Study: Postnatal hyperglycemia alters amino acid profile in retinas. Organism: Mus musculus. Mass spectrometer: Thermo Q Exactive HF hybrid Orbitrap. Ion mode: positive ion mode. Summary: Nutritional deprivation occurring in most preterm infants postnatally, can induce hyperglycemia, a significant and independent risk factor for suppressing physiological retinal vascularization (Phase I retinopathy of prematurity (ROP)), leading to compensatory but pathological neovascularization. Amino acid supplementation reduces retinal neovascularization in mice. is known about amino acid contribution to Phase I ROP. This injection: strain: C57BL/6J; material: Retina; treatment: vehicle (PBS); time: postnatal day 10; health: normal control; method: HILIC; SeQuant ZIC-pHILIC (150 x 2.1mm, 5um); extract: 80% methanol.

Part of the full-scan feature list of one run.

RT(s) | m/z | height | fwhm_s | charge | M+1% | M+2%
594 | 204.0558 | 1.5e5 | 17 | - | - | -
594 | 146.1502 | 9.3e4 | 7 | - | - | -
594 | 112.0510 | 9.1e4 | 52 | - | - | -
594 | 190.1185 | 8.3e4 | 12 | - | - | -
594 | 147.9836 | 5.1e4 | 7 | - | - | -
594 | 204.1228 | 4.9e4 | 49 | - | - | -
594 | 139.1191 | 3.0e4 | 18 | - | - | -
595 | 596.2171 | 2.7e5 | 13 | 1 | 25 | -
595 | 197.0894 | 2.4e5 | 12 | - | - | -
595 | 136.0618 | 1.9e5 | 18 | - | - | -
595 | 338.3413 | 1.4e5 | 64 | - | - | -
595 | 350.1013 | 1.2e5 | 15 | - | - | -
595 | 270.1192 | 1.1e5 | 19 | - | - | -
595 | 181.0080 | 8.2e4 | 11 | - | - | -
595 | 172.1207 | 6.9e4 | 9 | - | - | -
595 | 372.0835 | 6.4e4 | 12 | - | - | -
595 | 123.0406 | 5.3e4 | 18 | - | - | -
595 | 388.0522 | 4.4e4 | 12 | - | - | -
595 | 134.1176 | 4.4e4 | 13 | - | - | -
595 | 207.0796 | 4.3e4 | 14 | - | - | -
595 | 876.1183 | 4.0e4 | 4 | - | - | -
595 | 331.0632 | 3.8e4 | 9 | - | - | -
595 | 149.0233 | 3.8e4 | 46 | - | - | -
595 | 112.0760 | 3.5e4 | 14 | - | - | -
595 | 225.0344 | 3.3e4 | 11 | - | - | -
595 | 255.1060 | 3.0e4 | 8 | - | - | -
596 | 188.0350 | 2.7e5 | 13 | - | - | -
596 | 160.1084 | 1.5e5 | 13 | - | - | -
596 | 194.0488 | 1.1e5 | 12 | - | - | -
596 | 89.0352 | 8.9e4 | 12 | - | - | -
596 | 254.0690 | 5.1e4 | 26 | - | - | -
596 | 234.9823 | 4.7e4 | 21 | - | - | -
596 | 182.0479 | 4.5e4 | 11 | - | - | -
596 | 343.2339 | 3.6e4 | 9 | - | - | -
597 | 366.0704 | 7.4e4 | 12 | - | - | -
597 | 147.0764 | 7.3e4 | 18 | - | - | -
597 | 212.1500 | 4.8e4 | 16 | - | - | -
597 | 149.0267 | 4.7e4 | 8 | - | - | -
597 | 385.2638 | 3.5e4 | 12 | - | - | -
597 | 214.1267 | 3.1e4 | 8 | - | - | -
599 | 162.0758 | 3.7e5 | 7 | - | - | -
599 | 344.0885 | 3.1e5 | 13 | - | - | -
599 | 193.0678 | 4.1e4 | 16 | - | - | -
599 | 208.0638 | 4.1e4 | 9 | - | - | -
599 | 192.0864 | 3.8e4 | 8 | - | - | -
599 | 196.0730 | 3.6e4 | 14 | - | - | -
599 | 152.0567 | 3.3e4 | 27 | - | - | -
600 | 180.0865 | 1.1e5 | 21 | - | - | -
600 | 163.0535 | 5.4e4 | 48 | - | - | -
600 | 291.1547 | 4.4e4 | 14 | - | - | -
602 | 114.0917 | 2.1e5 | 93 | - | - | -
602 | 204.0977 | 1.2e5 | 20 | - | - | -
602 | 131.0817 | 9.7e4 | 15 | - | - | -
602 | 145.0972 | 3.5e4 | 20 | - | - | -
603 | 104.0517 | 8.7e4 | 8 | - | - | -
603 | 212.0643 | 4.4e4 | 32 | - | - | -
604 | 147.0223 | 1.3e5 | 15 | - | - | -
604 | 104.0898 | 8.5e4 | 7 | - | - | -
606 | 80.9486 | 2.0e5 | 23 | - | - | -
606 | 248.1127 | 1.8e5 | 12 | 1 | 11 | -
606 | 190.0822 | 5.2e4 | 15 | - | - | -
606 | 163.0713 | 4.6e4 | 19 | - | - | -
607 | 349.1174 | 1.5e5 | 27 | - | - | -
607 | 90.0920 | 1.3e5 | 52 | - | - | -
607 | 275.1347 | 9.9e4 | 19 | 1 | 9 | -
607 | 82.9456 | 6.1e4 | 23 | - | - | -
607 | 124.8976 | 4.4e4 | 15 | - | - | -
607 | 126.8955 | 3.4e4 | 15 | - | - | -
607 | 206.0479 | 3.2e4 | 15 | - | - | -
608 | 330.1294 | 4.4e4 | 14 | - | - | -
608 | 185.0532 | 3.5e4 | 22 | - | - | -
610 | 314.0844 | 3.3e5 | 12 | 1 | 10 | -
610 | 384.1500 | 2.8e5 | 14 | 1 | 15 | -
610 | 214.0906 | 2.4e5 | 52 | - | - | -
610 | 401.1767 | 7.8e4 | 14 | 1 | 15 | -
610 | 222.0971 | 5.7e4 | 14 | - | - | -
610 | 429.2079 | 4.3e4 | 14 | - | - | -
611 | 274.0919 | 3.7e5 | 12 | 1 | 10 | -
611 | 292.1024 | 1.7e5 | 15 | 1 | 13 | -
611 | 204.0865 | 9.5e4 | 22 | - | - | -
611 | 225.0714 | 7.3e4 | 48 | - | - | -
611 | 118.0631 | 4.5e4 | 15 | - | - | -
611 | 265.0849 | 3.6e4 | 39 | - | - | -
611 | 252.1076 | 3.2e4 | 13 | - | - | -
611 | 138.0550 | 3.1e4 | 29 | - | - | -
611 | 366.1395 | 3.1e4 | 14 | - | - | -
612 | 184.0733 | 1.4e5 | 13 | - | - | -
612 | 230.1134 | 1.2e5 | 13 | 1 | 10 | -
612 | 178.0709 | 6.3e4 | 13 | - | - | -
612 | 174.0398 | 3.5e4 | 20 | - | - | -
612 | 422.1059 | 3.2e4 | 19 | - | - | -
612 | 447.2200 | 2.9e4 | 21 | - | - | -
614 | 168.0768 | 2.5e5 | 16 | 1 | 5 | -
614 | 87.0448 | 1.3e5 | 15 | - | - | -
614 | 176.0778 | 7.2e4 | 12 | - | - | -
614 | 169.1335 | 4.3e4 | 25 | - | - | -
614 | 247.0786 | 3.6e4 | 18 | - | - | -
615 | 159.0513 | 3.6e5 | 11 | - | - | -
615 | 185.1647 | 1.5e5 | 29 | 1 | 8 | -
615 | 238.9916 | 1.1e5 | 16 | - | - | -
615 | 277.0892 | 1.0e5 | 18 | 1 | 11 | -
615 | 380.1121 | 8.8e4 | 16 | 1 | 12 | 15
615 | 203.1389 | 6.5e4 | 15 | - | - | -
615 | 212.1511 | 5.6e4 | 15 | - | - | -
615 | 257.5890 | 4.0e4 | 18 | 2 | 28 | -
617 | 260.9735 | 4.8e4 | 19 | - | - | -
617 | 118.0639 | 3.6e4 | 15 | - | - | -
618 | 212.0402 | 4.8e4 | 25 | - | - | -
618 | 240.9886 | 3.2e4 | 19 | - | - | -
619 | 183.0863 | 3.0e5 | 15 | - | - | -
619 | 332.0949 | 2.4e5 | 14 | 1 | 13 | 10
619 | 170.0423 | 1.0e5 | 12 | - | - | -
619 | 90.0404 | 8.6e4 | 5 | - | - | -
619 | 192.0241 | 4.9e4 | 14 | - | - | -
619 | 177.0872 | 4.0e4 | 15 | - | - | -
619 | 354.0769 | 4.0e4 | 14 | - | - | -
619 | 165.0756 | 3.9e4 | 16 | - | - | -
619 | 339.0770 | 3.8e4 | 11 | - | - | -
619 | 106.0867 | 3.7e4 | 47 | - | - | -
619 | 129.0548 | 3.1e4 | 18 | - | - | -
619 | 220.0635 | 3.0e4 | 12 | - | - | -
621 | 203.0151 | 3.4e5 | 19 | 1 | 3 | 9
621 | 310.1129 | 3.0e5 | 14 | 1 | 11 | -
621 | 312.1162 | 1.4e5 | 17 | 1 | 13 | -
621 | 309.0416 | 5.1e4 | 14 | - | - | -
621 | 200.1127 | 4.5e4 | 17 | - | - | -
621 | 441.1551 | 4.3e4 | 16 | - | - | -
622 | 188.0665 | 4.9e4 | 14 | - | - | -
623 | 176.1280 | 2.7e5 | 13 | 1 | 5 | -
623 | 104.0900 | 1.4e5 | 13 | - | - | -
623 | 176.0916 | 3.6e4 | 25 | - | - | -
625 | 188.1028 | 7.6e4 | 16 | - | - | -
625 | 204.0323 | 3.1e4 | 19 | - | - | -
625 | 227.0499 | 3.1e4 | 10 | - | - | -
626 | 233.1065 | 2.5e5 | 14 | - | - | -
626 | 139.0179 | 2.0e5 | 77 | - | - | -
626 | 212.1754 | 1.3e5 | 36 | 1 | 11 | -
626 | 90.0399 | 9.7e4 | 14 | - | - | -
626 | 688.1146 | 4.4e4 | 13 | 1 | 24 | -
626 | 205.0144 | 3.8e4 | 17 | - | - | -
626 | 105.0681 | 3.1e4 | 17 | - | - | -
626 | 258.0639 | 3.0e4 | 26 | - | - | -
628 | 128.9537 | 2.2e5 | 12 | - | - | -
628 | 148.0967 | 2.2e5 | 18 | - | - | -
628 | 666.1325 | 1.7e5 | 16 | 1 | 21 | 6
628 | 232.0425 | 9.1e4 | 49 | - | - | -
628 | 333.5693 | 8.1e4 | 19 | 2 | 26 | -
628 | 233.0629 | 7.5e4 | 19 | - | - | -
628 | 237.1134 | 5.0e4 | 14 | - | - | -
628 | 368.1063 | 4.1e4 | 15 | - | - | -
628 | 126.0527 | 3.0e4 | 7 | - | - | -
629 | 247.1398 | 2.8e5 | 15 | 1 | 8 | -
629 | 286.1394 | 1.4e5 | 26 | - | - | -
629 | 174.0454 | 3.5e4 | 12 | - | - | -
631 | 213.0844 | 1.2e5 | 10 | - | - | -
631 | 279.0473 | 5.0e4 | 15 | - | - | -
632 | 104.0905 | 1.2e5 | 15 | - | - | -
632 | 315.1581 | 7.3e4 | 19 | - | - | -
632 | 236.1494 | 5.3e4 | 19 | - | - | -
632 | 112.0874 | 4.3e4 | 50 | - | - | -
632 | 224.1127 | 3.7e4 | 36 | - | - | -
632 | 414.0159 | 3.4e4 | 9 | - | - | -
634 | 192.0501 | 3.4e5 | 49 | 1 | 5 | -
634 | 392.0338 | 1.9e5 | 12 | 1 | 9 | -
634 | 210.0606 | 1.3e5 | 43 | - | - | -
634 | 219.0472 | 1.0e5 | 10 | - | - | -
634 | 346.1243 | 7.9e4 | 16 | - | - | -
634 | 130.9666 | 5.3e4 | 16 | - | - | -
634 | 233.9146 | 4.7e4 | 21 | - | - | -
634 | 97.0289 | 4.5e4 | 16 | - | - | -
635 | 266.1229 | 2.4e5 | 13 | 1 | 13 | -
635 | 260.1713 | 1.9e5 | 17 | 1 | 11 | -
635 | 143.0814 | 1.3e5 | 13 | - | - | -
635 | 401.2142 | 1.3e5 | 16 | - | - | -
635 | 223.0810 | 1.1e5 | 15 | - | - | -
635 | 306.0614 | 9.6e4 | 13 | - | - | -
635 | 208.0636 | 7.6e4 | 13 | - | - | -
635 | 128.0708 | 6.9e4 | 13 | - | - | -
635 | 187.1076 | 6.4e4 | 10 | - | - | -
635 | 212.1517 | 5.3e4 | 17 | - | - | -
635 | 147.0764 | 4.8e4 | 14 | - | - | -
635 | 162.9843 | 4.2e4 | 15 | - | - | -
635 | 739.0983 | 3.6e4 | 10 | - | - | -
635 | 187.0599 | 3.3e4 | 15 | - | - | -
635 | 320.2429 | 3.2e4 | 50 | - | - | -
637 | 205.1181 | 2.1e5 | 12 | 1 | 10 | -
637 | 322.1065 | 9.1e4 | 17 | - | - | -
637 | 448.0295 | 9.1e4 | 12 | - | - | -
637 | 244.0789 | 8.5e4 | 9 | - | - | -
637 | 150.0582 | 7.0e4 | 9 | - | - | -
637 | 173.0918 | 6.7e4 | 9 | - | - | -
637 | 180.0864 | 6.5e4 | 18 | - | - | -
637 | 236.1125 | 5.3e4 | 43 | - | - | -
637 | 133.0318 | 4.0e4 | 8 | - | - | -
637 | 220.0926 | 3.6e4 | 12 | - | - | -
638 | 717.1152 | 2.8e5 | 15 | - | - | -
638 | 328.1137 | 2.6e5 | 12 | 1 | 17 | -
638 | 198.0969 | 2.1e5 | 15 | - | - | -
638 | 252.1438 | 2.0e5 | 77 | - | - | -
638 | 161.0919 | 1.2e5 | 15 | - | - | -
